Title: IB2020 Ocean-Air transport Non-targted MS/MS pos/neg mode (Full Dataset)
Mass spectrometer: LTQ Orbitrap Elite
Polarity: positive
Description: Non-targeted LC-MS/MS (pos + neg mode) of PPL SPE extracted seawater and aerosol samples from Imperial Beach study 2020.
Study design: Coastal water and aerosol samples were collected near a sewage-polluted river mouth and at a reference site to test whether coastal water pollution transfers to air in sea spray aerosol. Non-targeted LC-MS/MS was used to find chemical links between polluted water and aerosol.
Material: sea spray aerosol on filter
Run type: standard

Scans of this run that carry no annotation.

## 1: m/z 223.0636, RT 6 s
|m/z|intensità|
|---|---|
|128.1706|148|
|145.1532|134|
|149.1694|135|
|177.0896|163|
|196.0249|138|
|205.1213|226|
|207.0300|278|
|208.0504|147|
|223.0618|999|

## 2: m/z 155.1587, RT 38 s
|m/z|intensità|
|---|---|
|91.0537|168|
|92.0599|274|
|93.0661|14|
|109.0644|9|
|121.0975|724|
|155.1585|999|

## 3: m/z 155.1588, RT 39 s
|m/z|intensità|
|---|---|
|91.0537|151|
|92.0600|264|
|93.0660|17|
|109.0644|15|
|113.9636|12|
|121.0975|725|
|131.9739|22|
|137.0594|13|
|137.0956|9|
|155.1586|999|

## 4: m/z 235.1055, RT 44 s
|m/z|intensità|
|---|---|
|79.8918|9|
|99.0439|9|
|106.8696|9|
|111.0530|180|
|113.9631|39|
|131.9735|75|
|149.0950|9|
|151.0384|520|
|175.1097|16|
|175.1467|15|
|179.1060|13|
|193.0848|10|
|207.1004|10|
|211.9297|9|
|217.0835|18|
|217.1214|15|
|229.9049|9|
|235.1058|999|

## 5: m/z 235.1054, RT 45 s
|m/z|intensità|
|---|---|
|66.0221|8|
|69.0481|11|
|94.1040|9|
|95.0482|9|
|95.0648|8|
|96.1182|9|
|111.0531|199|
|113.9628|37|
|131.9734|49|
|151.0383|528|
|172.9783|10|
|189.1263|15|
|196.0255|10|
|207.0524|14|
|217.0852|14|
|217.1221|22|
|235.1059|999|

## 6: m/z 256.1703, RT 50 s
|m/z|intensità|
|---|---|
|64.9594|50|
|66.8934|55|
|117.8983|81|
|126.1702|52|
|128.0721|58|
|164.8353|53|
|167.0847|999|
|183.9346|66|
|200.0760|90|
|208.1077|60|
|212.0239|54|
|214.1921|55|
|256.1742|79|

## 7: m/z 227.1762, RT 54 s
|m/z|intensità|
|---|---|
|83.0853|13|
|100.1115|689|
|117.1382|17|
|121.1005|10|
|123.0799|21|
|163.1123|10|
|167.0690|10|
|201.0233|13|
|209.1641|469|
|227.1746|999|

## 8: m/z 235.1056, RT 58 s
|m/z|intensità|
|---|---|
|58.0380|8|
|74.8753|7|
|103.9863|7|
|111.0531|152|
|113.9630|15|
|131.9742|11|
|151.0384|475|
|163.0274|17|
|175.1113|24|
|175.1615|6|
|181.0381|14|
|189.0428|10|
|189.0909|8|
|193.0879|11|
|193.1217|7|
|199.1474|7|
|207.0532|131|
|211.9277|11|
|217.0856|19|
|217.1222|15|
|225.0638|19|
|235.1057|999|

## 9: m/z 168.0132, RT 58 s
|m/z|intensità|
|---|---|
|116.9657|20|
|126.9862|11|
|130.9813|147|
|144.9969|999|
|153.9976|29|
|168.0127|75|

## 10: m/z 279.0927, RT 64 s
|m/z|intensità|
|---|---|
|55.0073|12|
|86.8904|12|
|119.0285|13|
|129.0097|12|
|136.1059|13|
|153.1779|13|
|219.0557|31|
|256.7647|13|
|270.7854|14|
|279.0924|999|

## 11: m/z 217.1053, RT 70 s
|m/z|intensità|
|---|---|
|67.8847|7|
|93.0885|7|
|105.0329|7|
|152.1146|8|
|161.1305|7|
|169.9794|7|
|174.9260|6|
|175.0746|8|
|182.1250|7|
|189.0892|10|
|189.1277|12|
|193.9203|8|
|199.0744|11|
|210.0806|7|
|217.1037|999|

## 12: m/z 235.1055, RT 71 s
|m/z|intensità|
|---|---|
|81.0467|6|
|109.1093|6|
|111.0530|163|
|118.8999|6|
|131.9732|8|
|137.1379|6|
|151.0384|479|
|159.1317|6|
|175.0755|12|
|175.1100|8|
|185.0339|8|
|189.1269|7|
|204.1455|7|
|216.9589|6|
|217.1198|13|
|217.1575|11|
|219.9690|7|
|230.0663|7|
|235.1056|999|

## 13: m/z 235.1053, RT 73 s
|m/z|intensità|
|---|---|
|66.9831|6|
|69.0833|6|
|69.9990|7|
|80.1158|6|
|111.0529|167|
|131.9735|8|
|132.8465|6|
|142.9719|7|
|151.0382|489|
|175.0744|10|
|175.1099|8|
|189.0903|12|
|207.0528|7|
|217.0847|13|
|217.1223|15|
|235.1054|999|

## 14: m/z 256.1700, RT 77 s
|m/z|intensità|
|---|---|
|57.9164|58|
|58.0068|54|
|75.8970|50|
|87.0257|60|
|93.0499|52|
|109.0170|59|
|167.0848|999|
|188.7883|62|
|218.7852|58|
|227.0575|52|

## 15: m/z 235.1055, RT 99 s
|m/z|intensità|
|---|---|
|83.9225|7|
|96.8864|7|
|110.0886|6|
|111.0530|150|
|140.9899|7|
|151.0384|456|
|167.1576|7|
|169.0020|8|
|175.1114|10|
|186.8495|7|
|189.1272|14|
|193.0861|8|
|217.0862|13|
|217.1225|9|
|217.1579|11|
|235.1058|999|

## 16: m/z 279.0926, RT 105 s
|m/z|intensità|
|---|---|
|62.0718|13|
|75.0295|13|
|80.9472|24|
|83.9026|14|
|145.8861|15|
|185.0311|14|
|205.1209|17|
|219.0549|17|
|261.1484|14|
|279.0926|999|

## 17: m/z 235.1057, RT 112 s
|m/z|intensità|
|---|---|
|92.8695|8|
|111.0531|171|
|113.0593|7|
|132.1655|7|
|132.8295|8|
|150.1494|7|
|151.0384|485|
|166.1715|6|
|169.0997|7|
|175.0737|16|
|181.1280|7|
|189.1273|15|
|193.1217|14|
|207.0528|12|
|207.1380|13|
|217.0849|12|
|217.1214|20|
|235.1057|999|

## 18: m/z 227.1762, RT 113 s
|m/z|intensità|
|---|---|
|81.9270|7|
|83.0853|7|
|100.1116|713|
|117.1379|24|
|123.0796|16|
|127.0861|11|
|169.0853|11|
|182.8448|8|
|207.9036|7|
|209.1642|398|
|216.8877|8|
|227.1747|999|

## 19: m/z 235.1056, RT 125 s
|m/z|intensità|
|---|---|
|89.0958|8|
|97.9741|8|
|103.9307|8|
|111.0530|171|
|120.9070|8|
|133.1184|8|
|151.0383|486|
|153.8262|8|
|187.8388|8|
|193.1205|16|
|194.2133|8|
|217.1209|14|
|217.1567|14|
|235.1055|999|

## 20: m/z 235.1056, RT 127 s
|m/z|intensità|
|---|---|
|61.9692|7|
|66.9805|12|
|111.0530|188|
|115.0122|7|
|135.0806|7|
|147.1163|8|
|151.0383|476|
|175.1106|15|
|189.0908|13|
|211.9266|8|
|217.0831|13|
|217.1222|14|
|235.1056|999|

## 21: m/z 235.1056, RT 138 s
|m/z|intensità|
|---|---|
|53.0326|8|
|98.9534|7|
|111.0531|180|
|151.0383|473|
|172.9810|8|
|175.0754|9|
|179.1065|8|
|189.1280|13|
|190.9834|8|
|197.1775|8|
|207.0534|9|
|217.1228|9|
|235.1058|999|

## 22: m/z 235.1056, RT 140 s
|m/z|intensità|
|---|---|
|52.0371|7|
|86.9992|7|
|111.0530|170|
|127.1225|11|
|151.0384|500|
|165.0893|8|
|172.8164|8|
|175.1115|20|
|179.1051|9|
|189.1268|8|
|193.9730|7|
|197.2309|8|
|217.1220|15|
|217.1584|8|
|235.1058|999|

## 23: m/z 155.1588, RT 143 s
|m/z|intensità|
|---|---|
|91.0536|167|
|92.0599|269|
|93.0661|15|
|109.0642|15|
|113.9630|30|
|121.0975|754|
|131.9735|52|
|137.0590|8|
|155.1585|999|

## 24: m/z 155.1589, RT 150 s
|m/z|intensità|
|---|---|
|91.0538|148|
|92.0600|256|
|93.0661|14|
|109.0644|8|
|113.9633|22|
|121.0976|703|
|131.9738|32|
|155.1586|999|

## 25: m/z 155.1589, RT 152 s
|m/z|intensità|
|---|---|
|91.0537|154|
|92.0600|245|
|93.0663|13|
|109.0639|8|
|113.9631|16|
|121.0976|720|
|131.9737|33|
|155.1586|999|

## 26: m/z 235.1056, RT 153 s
|m/z|intensità|
|---|---|
|51.9353|8|
|107.8724|8|
|111.0530|150|
|151.0384|465|
|170.7887|8|
|175.1104|13|
|182.7837|8|
|193.1201|9|
|212.9244|7|
|217.1583|14|
|235.1058|999|

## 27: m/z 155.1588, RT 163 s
|m/z|intensità|
|---|---|
|91.0537|152|
|92.0599|260|
|93.0662|13|
|113.9631|15|
|121.0975|720|
|131.9737|21|
|155.1585|999|

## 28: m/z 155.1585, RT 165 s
|m/z|intensità|
|---|---|
|90.9473|8|
|91.0537|153|
|92.0599|250|
|93.0659|15|
|108.9576|8|
|109.0645|12|
|113.9632|51|
|121.0975|719|
|131.9736|85|
|137.0590|9|
|155.1585|999|

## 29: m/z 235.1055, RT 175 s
|m/z|intensità|
|---|---|
|58.9232|9|
|64.8862|9|
|68.0691|10|
|74.9264|8|
|86.0964|11|
|87.8647|7|
|90.1146|9|
|111.0531|186|
|139.9758|12|
|151.0383|492|
|175.1116|9|
|180.0285|8|
|193.2213|10|
|217.0859|13|
|217.1216|16|
|235.1059|999|

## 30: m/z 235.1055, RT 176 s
|m/z|intensità|
|---|---|
|66.8982|8|
|86.0962|31|
|96.8962|10|
|111.0530|177|
|127.9301|9|
|151.0385|475|
|168.9390|11|
|189.0903|16|
|189.1286|15|
|214.0664|9|
|217.1220|20|
|217.1571|9|
|235.1059|999|

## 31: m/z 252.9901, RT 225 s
|m/z|intensità|
|---|---|
|59.9012|84|
|68.0193|63|
|78.8945|62|
|90.0406|69|
|96.8608|65|
|108.9653|66|
|195.0631|72|
|195.0988|126|
|214.1822|67|
|235.0935|81|
|235.1321|86|
|252.9899|999|

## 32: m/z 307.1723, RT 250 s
|m/z|intensità|
|---|---|
|85.0836|13|
|105.0331|14|
|153.1098|17|
|185.1360|999|
|186.1393|82|
|275.1465|13|
|307.1725|735|

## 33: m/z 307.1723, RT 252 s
|m/z|intensità|
|---|---|
|85.0835|13|
|105.0331|14|
|153.1097|14|
|185.1359|999|
|186.1393|75|
|275.1462|13|
|307.1723|789|

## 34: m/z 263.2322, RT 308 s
|m/z|intensità|
|---|---|
|50.9604|705|
|56.9464|615|
|59.8879|568|
|66.0085|617|
|66.9930|670|
|99.0079|625|
|119.8892|781|
|245.1148|822|
|245.1513|999|

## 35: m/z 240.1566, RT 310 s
|m/z|intensità|
|---|---|
|61.0636|53|
|69.0674|63|
|91.8831|67|
|166.8385|98|
|190.9852|72|
|240.1563|999|

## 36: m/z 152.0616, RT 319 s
|m/z|intensità|
|---|---|
|103.0538|7|
|127.0542|7|
|145.0644|13|
|146.0677|8|
|150.0459|9|
|152.0616|999|

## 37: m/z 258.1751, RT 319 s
|m/z|intensità|
|---|---|
|72.9819|31|
|140.1204|30|
|167.0851|285|
|168.0882|793|
|169.0917|999|
|173.0672|29|

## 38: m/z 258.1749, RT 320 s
|m/z|intensità|
|---|---|
|84.0564|26|
|114.0386|29|
|123.9679|27|
|141.8227|25|
|148.9857|25|
|167.0851|243|
|168.0883|684|
|169.0918|999|
|178.9202|27|
|211.9614|25|

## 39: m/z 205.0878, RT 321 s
|m/z|intensità|
|---|---|
|52.0382|41|
|99.9380|39|
|119.0845|33|
|123.0446|36|
|147.0801|35|
|152.0506|49|
|163.1107|57|
|168.0560|41|
|176.9713|38|
|187.0736|73|
|205.0861|999|

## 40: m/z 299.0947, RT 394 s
|m/z|intensità|
|---|---|
|55.0184|47|
|59.9101|38|
|74.9757|43|
|102.9666|255|
|119.0156|404|
|141.8485|54|
|165.1086|295|
|167.9649|68|
|181.0860|174|
|201.1925|45|
|213.0582|152|
|219.0995|223|
|234.0054|122|
|235.0107|171|
|240.1068|46|
|267.0681|999|
|268.9890|43|

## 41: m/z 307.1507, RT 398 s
|m/z|intensità|
|---|---|
|60.0823|27|
|63.0490|24|
|67.8971|26|
|80.9477|30|
|83.9848|28|
|85.9758|31|
|103.9282|24|
|107.9655|30|
|123.0410|148|
|137.0564|48|
|170.8967|30|
|185.1357|340|
|193.0827|598|
|207.0984|76|
|247.1313|30|
|277.6996|29|
|307.1475|999|

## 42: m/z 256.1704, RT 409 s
|m/z|intensità|
|---|---|
|100.0801|27|
|113.0893|23|
|117.9363|28|
|167.0848|999|
|186.0894|24|

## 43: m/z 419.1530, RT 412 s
|m/z|intensità|
|---|---|
|58.0401|33|
|58.8922|33|
|58.9263|36|
|59.0110|39|
|91.9831|38|
|105.0557|42|
|125.0952|46|
|135.0796|63|
|144.8112|39|
|163.0391|44|
|170.1162|148|
|189.1110|71|
|231.0482|38|
|232.0322|999|
|249.0587|597|
|265.1638|39|
|265.1868|45|
|282.2616|35|
|293.7150|37|
|301.7811|40|
|383.1290|233|
|407.3076|41|

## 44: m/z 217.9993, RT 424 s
|m/z|intensità|
|---|---|
|76.0673|31|
|85.8967|28|
|89.0314|27|
|90.9831|31|
|114.1144|27|
|125.8819|28|
|200.9966|164|
|217.9988|999|

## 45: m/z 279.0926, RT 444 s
|m/z|intensità|
|---|---|
|50.9583|10|
|59.9228|10|
|62.0881|10|
|71.9470|11|
|80.9477|19|
|100.1131|10|
|101.9316|12|
|114.0757|13|
|137.9741|12|
|219.0571|18|
|221.1128|14|
|224.8042|13|
|233.1528|18|
|254.8279|14|
|279.0927|999|

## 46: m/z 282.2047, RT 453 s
|m/z|intensità|
|---|---|
|102.9145|66|
|108.8864|61|
|108.8926|63|
|147.1946|72|
|251.7551|62|
|282.2021|999|

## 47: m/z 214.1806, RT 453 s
|m/z|intensità|
|---|---|
|86.9193|278|
|100.9487|281|
|100.9557|370|
|124.9827|285|
|148.1776|299|
|158.0481|999|
|161.1317|766|
|166.0925|286|
|179.1423|335|
|197.1537|444|

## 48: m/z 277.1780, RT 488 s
|m/z|intensità|
|---|---|
|135.0436|27|
|149.0221|54|
|185.0257|26|
|219.8128|26|
|220.8649|27|
|259.1307|27|
|277.1766|999|

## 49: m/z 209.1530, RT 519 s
|m/z|intensità|
|---|---|
|50.9200|22|
|74.8953|28|
|91.0548|30|
|93.0636|24|
|100.1117|63|
|121.1009|26|
|134.9993|27|
|139.0859|56|
|144.0669|27|
|149.0955|49|
|149.1321|30|
|180.8809|26|
|191.1061|84|
|209.1507|999|

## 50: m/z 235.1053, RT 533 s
|m/z|intensità|
|---|---|
|111.0531|199|
|151.0384|499|
|152.0417|26|
|235.1052|999|

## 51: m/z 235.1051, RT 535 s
|m/z|intensità|
|---|---|
|111.0531|171|
|151.0384|470|
|152.0416|11|
|235.1052|999|

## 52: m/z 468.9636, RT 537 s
|m/z|intensità|
|---|---|
|57.0578|33|
|61.9709|35|
|65.9800|31|
|83.9769|33|
|89.8844|40|
|153.1911|33|
|226.1788|435|
|243.2058|55|
|253.9380|31|
|298.3083|82|
|309.1293|226|
|335.0119|34|
|343.1299|113|
|385.6582|42|
|387.0393|660|
|389.0371|719|
|406.1353|38|
|468.9625|999|

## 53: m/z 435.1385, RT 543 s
|m/z|intensità|
|---|---|
|67.9990|56|
|70.8989|58|
|83.8915|72|
|98.9836|480|
|109.9021|60|
|157.1325|141|
|193.0836|68|
|210.9488|104|
|213.2600|57|
|282.0498|68|
|287.2321|70|
|315.1399|65|
|369.0789|174|
|377.2647|91|
|389.1064|284|
|391.0823|70|
|394.1104|123|
|399.2932|59|
|407.1169|999|
|412.1226|891|
|430.1325|727|
|435.1340|171|

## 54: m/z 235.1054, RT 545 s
|m/z|intensità|
|---|---|
|111.0532|164|
|151.0386|442|
|235.1054|999|

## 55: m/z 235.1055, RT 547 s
|m/z|intensità|
|---|---|
|111.0533|164|
|151.0387|469|
|235.1056|999|

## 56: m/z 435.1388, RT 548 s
|m/z|intensità|
|---|---|
|243.0460|34|
|257.0617|39|
|335.0218|11|
|351.0663|10|
|369.0804|31|
|371.0931|26|
|389.1061|149|
|394.1108|113|
|407.1168|563|
|412.1221|999|
|425.1259|10|
|430.1330|804|
|431.1463|13|
|435.1382|180|

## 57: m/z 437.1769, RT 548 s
|m/z|intensità|
|---|---|
|191.0359|35|
|203.0354|28|
|205.0513|91|
|207.9898|44|
|225.9997|22|
|233.0822|57|
|246.0915|76|
|247.0982|138|
|260.1047|34|
|273.1139|27|
|274.1222|26|
|311.1505|61|
|316.1568|23|
|329.1620|32|
|334.1662|518|
|352.1766|74|
|357.1833|51|
|391.1077|27|
|396.1114|68|
|409.1166|106|
|414.1222|404|
|432.1332|999|

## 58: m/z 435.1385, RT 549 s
|m/z|intensità|
|---|---|
|131.0856|10|
|210.1848|11|
|229.0308|31|
|243.0466|12|
|271.0771|24|
|351.0719|32|
|365.0690|11|
|369.0798|40|
|371.0992|20|
|375.2500|18|
|379.0847|13|
|387.0908|15|
|389.1065|170|
|394.1109|120|
|407.1172|759|
|412.1226|999|
|425.1255|18|
|430.1335|831|
|431.1528|14|
|435.1391|168|

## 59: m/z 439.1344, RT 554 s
|m/z|intensità|
|---|---|
|219.0094|97|
|219.0671|126|
|220.0546|260|
|221.0620|597|
|232.0749|110|
|233.0626|137|
|234.0698|537|
|235.0793|155|
|276.1180|123|
|289.0876|523|
|292.8301|73|
|301.0208|120|
|313.0197|214|
|334.9874|74|
|341.0487|475|
|355.0656|119|
|377.8058|64|
|411.1117|379|
|416.1178|330|
|422.9996|66|
|434.1280|999|
|439.1394|142|

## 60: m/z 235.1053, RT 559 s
|m/z|intensità|
|---|---|
|111.0531|162|
|151.0385|466|
|235.1053|999|
